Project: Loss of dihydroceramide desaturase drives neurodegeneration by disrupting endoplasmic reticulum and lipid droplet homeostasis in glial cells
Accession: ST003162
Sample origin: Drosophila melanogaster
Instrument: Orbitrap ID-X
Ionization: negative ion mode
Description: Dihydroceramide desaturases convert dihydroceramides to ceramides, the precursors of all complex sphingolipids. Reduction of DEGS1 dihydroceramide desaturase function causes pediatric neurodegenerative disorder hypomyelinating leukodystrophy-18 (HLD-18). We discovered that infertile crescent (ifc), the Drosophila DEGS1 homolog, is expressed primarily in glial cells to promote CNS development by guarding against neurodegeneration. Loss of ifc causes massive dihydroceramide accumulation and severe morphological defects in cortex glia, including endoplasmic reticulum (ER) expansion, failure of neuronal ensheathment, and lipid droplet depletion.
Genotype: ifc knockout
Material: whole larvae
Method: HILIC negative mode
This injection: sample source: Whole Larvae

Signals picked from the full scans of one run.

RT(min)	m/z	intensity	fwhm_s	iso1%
8.24	88.041	1.2e5	3	-
8.24	99.020	6.2e4	6	-
8.24	85.030	3.8e4	2	6
8.24	90.971	3.6e4	4	-
8.24	90.010	3.6e4	14	-
8.24	217.016	2.0e4	9	-
8.25	405.017	4.5e4	7	-
8.25	294.993	2.5e4	9	-
8.26	126.989	1.4e5	8	3
8.26	173.009	7.0e4	10	-
8.26	129.019	6.1e4	11	7
8.26	246.978	2.5e4	6	7
8.26	127.990	1.9e4	7	-
8.26	92.026	1.9e4	36	-
8.26	597.046	1.5e4	6	30
8.27	85.030	4.1e4	2	6
8.27	231.000	3.6e4	8	12
8.27	112.986	2.3e4	25	-
8.27	74.994	2.0e4	7	-
8.27	95.006	4.8e4	5	-
8.27	114.996	4.0e4	8	-
8.27	228.967	1.7e4	6	-
8.28	87.009	9.8e4	9	-
8.28	130.087	7.0e4	3	-
8.28	90.971	4.7e4	6	-
8.28	91.030	4.4e4	3	-
8.28	147.030	4.2e4	11	-
8.28	74.025	3.4e4	2	-
8.28	173.489	1.3e4	3	-
8.29	168.999	5.9e4	9	-
8.29	85.030	4.3e4	5	-
8.29	157.052	1.6e4	3	-
8.30	191.015	6.5e4	10	-
8.30	86.975	2.1e4	5	-
8.31	157.014	4.4e4	6	8
8.31	388.953	1.3e4	5	-
8.31	350.920	1.3e4	3	-
8.31	90.971	3.6e4	7	-
8.32	91.030	4.3e4	3	-
8.32	95.006	3.4e4	4	-
8.32	103.040	3.3e4	21	-
8.33	91.022	1.1e5	23	-
8.33	99.020	6.1e4	4	-
8.33	118.051	2.2e4	8	-
8.35	119.025	3.6e4	9	-
8.36	99.020	6.0e4	3	-
8.36	91.030	4.3e4	3	-
8.36	116.072	3.4e4	6	-
8.36	98.025	3.2e4	6	-
8.36	95.006	2.1e4	3	-
8.36	101.024	1.9e4	5	-
8.37	175.025	1.8e5	7	-
8.40	101.024	1.5e4	2	-
8.41	178.051	1.1e5	3	-
8.41	130.087	6.2e4	3	-
8.41	97.041	3.6e4	5	-
8.42	91.030	4.0e4	17	-
8.42	86.975	3.6e4	28	-
8.42	744.087	1.4e4	7	30
8.44	128.035	1.1e5	4	-
8.44	178.051	9.8e4	2	-
8.44	93.001	2.6e4	12	7
8.45	98.025	3.0e4	5	-
8.46	123.902	1.6e4	6	-
8.47	89.025	5.5e4	5	-
8.47	119.025	3.2e4	11	-
8.48	178.051	1.0e5	12	-
8.52	112.986	1.7e4	4	-
8.53	214.937	2.6e4	51	-
8.53	133.014	2.4e4	2	-
8.53	123.902	1.7e4	6	-
8.53	341.108	1.4e4	2	-
8.54	97.041	3.8e4	10	-
8.54	78.959	1.9e4	10	-
8.56	118.051	1.6e4	6	-
8.57	350.920	4.6e4	16	3
8.57	93.001	2.2e4	3	-
8.58	123.902	1.7e4	9	-
8.59	94.981	1.8e5	2	-
8.59	130.087	6.0e4	15	-
8.59	98.025	3.0e4	7	-
8.59	157.052	1.6e4	9	-
8.66	173.009	4.2e4	4	-
8.66	96.960	3.2e4	3	-
8.66	118.051	1.9e4	13	-
8.67	96.970	1.0e5	2	-
8.67	147.030	7.6e4	2	-
8.67	260.033	7.1e4	2	-
8.67	180.067	4.2e4	2	7
8.67	145.062	3.9e4	2	-
8.67	259.023	2.3e4	2	-
8.67	154.062	1.7e4	2	-
8.67	115.004	1.5e4	2	-
8.68	94.981	1.7e5	3	-
8.68	116.072	2.7e4	18	-
8.69	93.001	2.4e4	7	-
8.69	82.030	1.7e4	22	-
8.69	87.009	1.5e4	9	-
8.70	178.051	1.0e5	5	-
8.70	91.030	4.3e4	4	-
8.70	98.025	3.2e4	9	-
8.70	78.959	2.1e4	10	-
8.70	157.052	1.7e4	4	-
8.72	173.009	7.6e4	4	-
8.74	97.041	3.9e4	11	-
8.74	119.025	2.9e4	2	-
8.74	98.025	2.9e4	2	-
8.75	119.025	3.8e4	11	-
8.75	196.939	3.8e4	24	-
8.76	178.051	1.1e5	8	-
8.76	92.025	1.8e4	7	-
8.76	112.986	1.6e4	7	-
8.77	133.014	2.5e4	2	-
8.78	196.939	3.7e4	8	-
8.81	92.025	1.8e4	7	-
8.82	259.023	1.1e5	2	-
8.82	161.046	2.7e4	2	-
8.82	217.016	1.4e4	3	-
8.83	96.970	1.9e5	2	-
8.83	147.030	9.2e4	2	-
8.83	78.959	7.3e4	2	-
8.83	192.023	6.0e4	8	-
8.83	180.067	5.2e4	2	10
8.83	74.025	4.7e4	109	-
8.83	154.062	4.2e4	2	-
8.83	98.025	3.7e4	12	-
8.83	85.030	3.3e4	7	6
8.83	146.046	3.2e4	2	-
8.83	86.975	2.6e4	15	-
8.83	101.024	2.4e4	9	-
8.83	115.004	2.2e4	2	-
8.83	157.052	2.2e4	7	-
8.83	82.030	2.2e4	39	-
8.83	95.025	1.5e4	24	-
8.84	129.019	1.2e5	10	5
8.84	173.009	1.1e5	7	-
8.84	130.087	7.2e4	21	-
8.84	97.041	4.6e4	6	-
8.84	113.036	2.5e4	20	-
8.84	87.009	1.7e4	12	-
8.85	97.041	3.4e4	2	-
8.85	85.030	3.2e4	4	6
8.86	98.025	2.6e4	4	-
8.87	91.022	8.6e4	4	-
8.87	96.960	3.3e4	3	-
8.88	101.024	1.5e4	3	-
8.90	111.009	2.9e4	14	-
8.90	157.052	1.9e4	6	-
8.91	118.051	1.7e4	3	-
8.91	101.024	1.6e4	4	-
8.92	94.981	1.7e5	3	-
8.93	94.981	1.7e5	3	-
8.97	112.986	1.7e4	3	-
8.98	94.981	1.8e5	4	-
8.98	88.040	9.8e4	3	-
8.98	135.945	1.6e4	11	-
8.99	119.025	3.2e4	2	-
8.99	157.052	1.6e4	6	-
9.00	462.067	5.7e4	8	11
9.00	230.530	5.6e4	8	-
9.00	118.051	1.6e4	5	-
9.01	112.986	1.6e4	2	-
9.02	101.024	1.7e4	21	7
9.03	113.036	2.1e4	21	-
9.04	92.025	1.8e4	17	-
9.04	130.041	1.2e4	14	-
9.06	178.051	9.9e4	7	-
9.06	130.087	6.0e4	5	-
9.06	116.072	2.6e4	29	-
9.06	118.051	1.8e4	7	-
9.06	87.009	1.4e4	6	-
9.07	128.035	1.2e5	21	-
9.07	91.030	4.8e4	19	-
9.07	112.052	4.6e4	25	-
9.07	103.040	3.4e4	50	-
9.07	98.025	3.3e4	8	-
9.07	112.986	1.9e4	9	-
9.07	145.098	1.6e4	13	-
9.08	100.986	1.7e4	27	-
9.12	93.001	2.8e4	11	-
9.13	159.031	1.3e4	7	-
9.15	133.014	1.2e5	3	-
9.15	341.108	9.2e4	3	-
9.15	96.970	5.0e4	3	-
9.15	147.030	2.6e4	3	-
9.15	111.009	2.3e4	8	-
9.15	260.033	2.0e4	4	-
9.15	78.959	1.6e4	12	-
9.15	145.062	1.4e4	3	-
9.17	119.025	3.1e4	11	-
9.18	94.981	1.8e5	3	-
9.19	86.975	2.0e4	15	-
9.23	88.040	9.0e4	3	-
9.23	112.986	1.6e4	10	-
9.27	157.052	1.8e4	5	-
9.28	135.945	2.7e4	36	4
9.31	130.087	5.7e4	49	-
9.31	111.009	1.3e4	17	-
9.32	178.051	9.8e4	15	-
9.33	98.025	3.0e4	4	-
9.37	86.975	1.7e4	8	-
9.37	92.025	1.6e4	8	-
9.39	113.036	2.2e4	4	-
9.40	157.052	2.0e4	7	-
9.40	100.986	1.6e4	10	-
9.41	82.030	1.8e4	5	-
9.42	98.025	2.6e4	3	-
9.42	112.986	1.7e4	3	-
9.44	101.024	1.6e4	10	-
9.44	116.929	1.6e4	15	-
9.45	119.025	3.6e4	18	-
9.45	107.025	1.2e4	47	-
9.48	196.939	3.8e4	36	-
9.48	98.025	3.2e4	4	-
9.48	86.975	1.8e4	6	-
9.48	234.924	1.6e4	67	-
9.49	350.920	2.5e4	39	-
9.51	94.981	1.8e5	10	-
9.51	91.030	4.0e4	29	-
9.51	116.072	2.7e4	18	-
9.51	113.036	2.1e4	10	-
9.52	157.052	1.9e4	11	-
9.53	178.051	9.5e4	3	5
9.53	119.025	3.0e4	3	-
9.54	118.051	1.7e4	33	-
9.54	100.986	1.6e4	11	-
9.55	92.025	1.8e4	6	-
9.58	87.009	1.2e4	4	-
9.60	94.981	1.9e5	10	-
9.60	92.025	1.6e4	5	-
9.62	178.051	9.8e4	4	-
9.63	82.030	1.7e4	10	-
9.64	101.024	1.6e4	3	-
9.65	178.051	8.3e4	3	-
9.68	123.902	1.7e4	38	-
9.69	91.030	4.2e4	17	-
9.69	196.939	3.7e4	31	-
9.69	119.025	3.3e4	6	-
9.69	92.025	1.8e4	12	-
9.69	130.041	1.2e4	11	-
9.70	91.022	1.1e5	4	-
9.70	112.986	1.7e4	14	-
9.70	86.975	1.6e4	7	-
9.72	112.052	4.5e4	8	-
9.72	103.040	3.2e4	9	-
9.73	95.025	1.3e4	8	-
9.76	94.981	1.9e5	8	-
9.76	82.030	1.9e4	8	-
9.77	113.036	2.1e4	3	-
9.77	100.986	1.6e4	8	-
9.78	119.025	3.3e4	7	-
9.78	98.025	3.2e4	4	-
9.82	87.009	1.3e4	8	-
9.83	131.083	1.9e4	4	-
9.84	128.035	1.1e5	31	-
9.84	103.040	3.2e4	4	-
9.84	116.035	1.6e4	80	-
9.87	91.022	1.0e5	4	-
9.87	131.083	2.0e4	3	-
9.88	112.052	4.4e4	5	-
9.89	94.981	1.8e5	3	-
9.90	178.051	9.8e4	6	-
9.90	157.052	1.9e4	13	-
9.90	159.031	1.8e4	56	-
9.93	128.035	1.4e5	21	-
9.93	88.040	1.4e5	45	3
9.93	202.079	1.3e5	2	-
9.93	91.022	1.3e5	21	-
9.93	178.051	1.2e5	8	6
9.93	147.030	1.1e5	2	-
9.93	260.033	1.0e5	2	-
9.93	78.959	7.7e4	2	-
9.93	180.067	5.5e4	2	6
9.93	90.010	5.4e4	126	5
9.93	96.960	5.0e4	8	-
9.93	91.030	4.9e4	14	-
9.93	112.052	4.9e4	5	-
9.93	154.062	4.1e4	2	-
9.93	111.009	3.9e4	3	-
9.93	116.072	3.5e4	17	-
9.93	103.040	3.4e4	5	-
9.93	115.004	3.2e4	2	-
9.93	117.019	3.2e4	4	-
9.93	146.046	3.1e4	2	-
9.93	100.986	3.0e4	9	-
9.93	113.036	2.7e4	14	-
9.93	101.024	2.6e4	23	-
9.93	118.051	2.5e4	23	-
9.93	132.020	2.5e4	187	-
9.93	82.030	2.4e4	12	7
9.93	116.025	2.4e4	98	-
9.93	129.019	2.3e4	3	-
9.93	92.025	2.1e4	6	4
9.93	112.986	2.1e4	33	-
9.93	86.975	2.0e4	10	-
9.93	134.047	2.0e4	45	-
9.93	148.040	1.9e4	227	-
9.93	114.020	1.8e4	80	-
9.93	107.025	1.8e4	126	-
9.93	87.009	1.7e4	9	-
9.93	130.041	1.6e4	12	15
9.93	76.970	1.6e4	14	-
9.93	161.045	1.5e4	2	-
9.93	144.020	1.3e4	103	-
9.93	173.009	1.2e4	4	-
9.94	123.902	2.5e4	30	-
9.95	119.025	3.5e4	7	12
9.97	98.025	2.8e4	5	-
9.98	86.975	1.4e4	3	-
10.00	88.040	8.8e4	3	-
10.00	92.025	1.7e4	3	-
10.04	141.021	8.1e4	122	-
10.04	119.025	4.0e4	15	-
10.04	96.960	3.6e4	10	-
10.04	78.959	2.7e4	4	-
10.04	260.033	2.7e4	2	-
10.04	116.072	2.6e4	6	-
10.04	145.062	2.0e4	2	-
10.04	111.009	2.0e4	7	-
10.04	92.025	1.6e4	2	-
10.04	86.975	1.4e4	9	-
10.04	146.046	1.3e4	2	-
10.09	103.040	2.8e4	4	-
10.09	113.036	2.1e4	8	-
10.10	92.025	1.8e4	4	-
10.12	82.030	1.8e4	8	-
10.14	88.041	8.6e4	3	-
10.16	94.981	1.8e5	9	-
10.16	178.051	9.8e4	10	-
10.16	92.025	1.8e4	10	-
10.17	341.108	7.1e4	4	10
10.17	133.014	7.1e4	5	-
10.17	135.945	2.4e4	44	-
10.17	96.970	2.0e4	7	-
10.18	103.040	2.9e4	5	-
10.20	116.072	2.5e4	37	-
10.20	157.052	1.9e4	11	-
10.22	113.036	2.1e4	2	-
10.22	87.009	1.3e4	17	-
10.22	86.975	1.2e4	4	-
10.25	341.108	2.9e4	3	-
10.25	157.052	1.8e4	4	-
10.28	141.021	4.4e4	4	-
10.28	119.025	3.3e4	4	-
10.29	112.986	1.7e4	8	-
10.32	178.051	9.7e4	16	-
10.32	196.939	3.4e4	9	-
10.32	96.960	2.7e4	4	-
10.32	121.041	2.2e4	6	-
10.32	113.036	2.1e4	10	-
10.32	87.009	1.3e4	5	-
10.33	100.986	1.7e4	5	-
10.34	128.035	1.1e5	8	-
10.34	133.014	6.3e4	3	-
10.34	341.108	3.0e4	3	-
10.35	98.025	3.5e4	19	-
10.35	114.020	1.3e4	13	-
10.36	119.025	3.2e4	7	-
10.37	96.960	2.4e4	5	-
10.38	101.024	1.7e4	22	7
10.39	94.981	1.8e5	12	-
10.39	135.045	3.4e4	51	-
10.39	196.939	3.4e4	4	-
10.40	92.025	1.8e4	7	-
10.41	113.036	2.3e4	16	-
10.43	91.022	1.1e5	5	-
10.43	112.052	4.5e4	27	-
10.43	96.960	2.6e4	8	-
10.43	112.986	1.9e4	10	-
10.43	86.975	1.2e4	27	-
10.44	128.035	1.1e5	13	-
10.45	94.981	1.9e5	3	-
10.45	157.052	2.1e4	15	-
10.46	119.025	3.3e4	17	-
10.46	159.031	2.0e4	25	-
10.46	92.025	1.9e4	7	6
10.47	103.040	3.0e4	5	-
10.47	145.098	2.7e4	3	-
10.47	87.009	1.3e4	4	-
10.48	94.981	1.9e5	6	-
10.48	141.021	3.8e4	4	-
10.48	100.986	1.9e4	6	-
10.50	191.020	7.1e4	5	-
10.50	133.014	6.7e4	2	-
10.50	112.052	4.2e4	10	-
10.50	341.109	1.8e4	3	-
10.51	96.960	2.1e4	6	-
10.52	94.981	1.9e5	3	-
10.53	82.030	2.0e4	29	-
10.54	93.002	2.8e4	3	-
10.54	101.024	1.6e4	6	-
10.55	121.041	2.2e4	61	-
10.56	94.981	1.8e5	6	-
10.56	178.051	9.3e4	4	-
10.56	134.047	2.0e4	31	-
10.56	341.108	1.7e4	4	-
10.58	130.041	1.3e4	7	16
10.59	146.102	2.9e4	5	-
10.63	178.051	9.2e4	5	-
10.63	103.040	3.0e4	5	-
